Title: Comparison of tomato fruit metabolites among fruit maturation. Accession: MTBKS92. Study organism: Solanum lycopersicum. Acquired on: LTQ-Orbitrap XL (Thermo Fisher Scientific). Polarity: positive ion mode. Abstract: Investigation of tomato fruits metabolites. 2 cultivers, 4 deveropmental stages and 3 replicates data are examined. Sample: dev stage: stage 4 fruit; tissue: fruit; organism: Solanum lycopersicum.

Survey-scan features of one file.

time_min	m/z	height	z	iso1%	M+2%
2.31	304.139	8.6e4	1	14	-
2.34	342.139	1.8e5	1	14	-
2.34	151.075	9.7e4	-	-	-
2.34	168.102	8.3e4	-	-	-
2.36	189.039	1.3e5	-	-	-
2.36	161.044	8.9e4	-	-	-
2.36	501.208	5.2e4	1	24	-
2.36	277.013	3.5e4	-	-	-
2.39	286.092	1.2e5	1	12	-
2.39	383.145	9.2e4	1	19	-
2.45	538.127	5.8e4	-	-	-
2.45	396.186	4.5e4	-	-	-
2.45	160.073	3.7e4	-	-	-
2.45	327.301	3.6e4	-	-	-
2.53	540.143	7.0e4	-	-	-
2.53	198.790	3.9e4	-	-	-
2.53	119.070	3.8e4	-	-	-
2.53	555.255	3.6e4	-	-	-
2.55	120.081	2.5e5	-	-	-
2.55	265.023	6.5e4	-	-	-
2.55	457.218	5.4e4	-	-	-
2.55	160.073	4.7e4	-	-	-
2.55	225.087	3.5e4	-	-	-
2.58	191.082	6.2e4	-	-	-
2.58	353.197	4.3e4	-	-	-
2.58	519.218	3.6e4	-	-	-
2.60	482.187	1.2e5	-	-	-
2.60	369.322	7.5e4	1	27	-
2.60	366.202	3.5e4	-	-	-
2.62	185.165	1.4e5	-	-	-
2.62	581.234	4.9e4	1	40	-
2.64	190.107	6.3e4	-	-	-
2.64	518.236	3.6e4	-	-	-
2.66	630.239	4.7e4	1	33	-
2.69	446.202	3.7e4	-	-	-
2.69	166.069	3.7e4	-	-	-
2.71	166.082	1.9e5	-	-	-
2.71	166.080	7.0e4	2	18	-
2.71	120.083	6.5e4	-	-	-
2.71	166.073	5.0e4	-	-	-
2.71	166.074	4.7e4	-	-	-
2.73	422.166	2.5e5	1	20	-
2.73	570.218	1.7e5	1	27	-
2.73	508.202	1.1e5	1	35	-
2.73	198.794	4.2e4	-	-	-
2.73	148.076	3.8e4	-	-	-
2.75	149.060	1.7e5	-	-	-
2.75	131.049	7.0e4	-	-	-
2.75	103.054	6.8e4	-	-	-
2.75	198.792	4.5e4	-	-	-
2.75	209.092	3.8e4	-	-	-
2.75	369.112	3.7e4	-	-	-
2.78	432.223	4.1e4	-	-	-
2.80	166.089	2.6e5	1	16	33
2.80	331.165	9.5e4	-	-	-
2.80	167.083	6.6e4	-	-	-
2.80	166.102	5.2e4	-	-	-
2.80	468.186	5.0e4	1	34	-
2.80	166.071	4.5e4	-	-	-
2.80	369.693	3.7e4	-	-	-
2.80	346.150	3.7e4	-	-	-
2.82	342.141	2.2e5	1	14	-
2.82	166.090	2.2e5	1	19	40
2.82	166.079	1.1e5	-	-	-
2.82	382.186	9.4e4	1	21	-
2.82	266.011	5.9e4	-	-	-
2.85	250.039	7.2e4	-	-	-
2.85	120.082	6.4e4	-	-	-
2.85	166.096	5.4e4	-	-	-
2.87	327.300	3.6e4	-	-	-
2.89	209.128	1.5e5	1	12	-
2.95	130.526	4.9e4	-	-	-
2.97	234.134	9.2e4	-	-	-
2.97	199.097	8.4e4	-	-	-
2.97	320.134	7.7e4	-	-	-
2.97	138.091	4.9e4	-	-	-
3.00	111.044	2.2e5	-	-	-
3.00	262.165	9.0e4	1	10	-
3.00	151.075	4.7e4	-	-	-
3.00	141.055	4.6e4	-	-	-
3.00	204.027	4.2e4	-	-	-
3.00	279.159	3.9e4	-	-	-
3.00	151.039	3.5e4	-	-	-
3.03	374.108	3.7e4	-	-	-
3.10	370.153	3.9e4	-	-	-
3.13	282.021	1.1e5	1	14	96
3.13	194.081	7.1e4	-	-	-
3.13	286.016	3.6e4	-	-	-
3.16	197.081	6.8e4	-	-	-
3.16	126.055	3.9e4	-	-	-
3.19	235.185	4.3e4	-	-	-
3.23	322.113	5.8e4	-	-	-
3.26	310.150	2.3e5	1	16	-
3.26	113.060	1.1e5	-	-	-
3.26	131.070	5.5e4	-	-	-
3.26	293.123	5.0e4	-	-	-
3.29	390.139	5.5e4	-	-	-
3.33	203.139	3.5e4	-	-	-
3.39	279.988	3.7e4	-	-	-
3.39	327.312	3.5e4	-	-	-
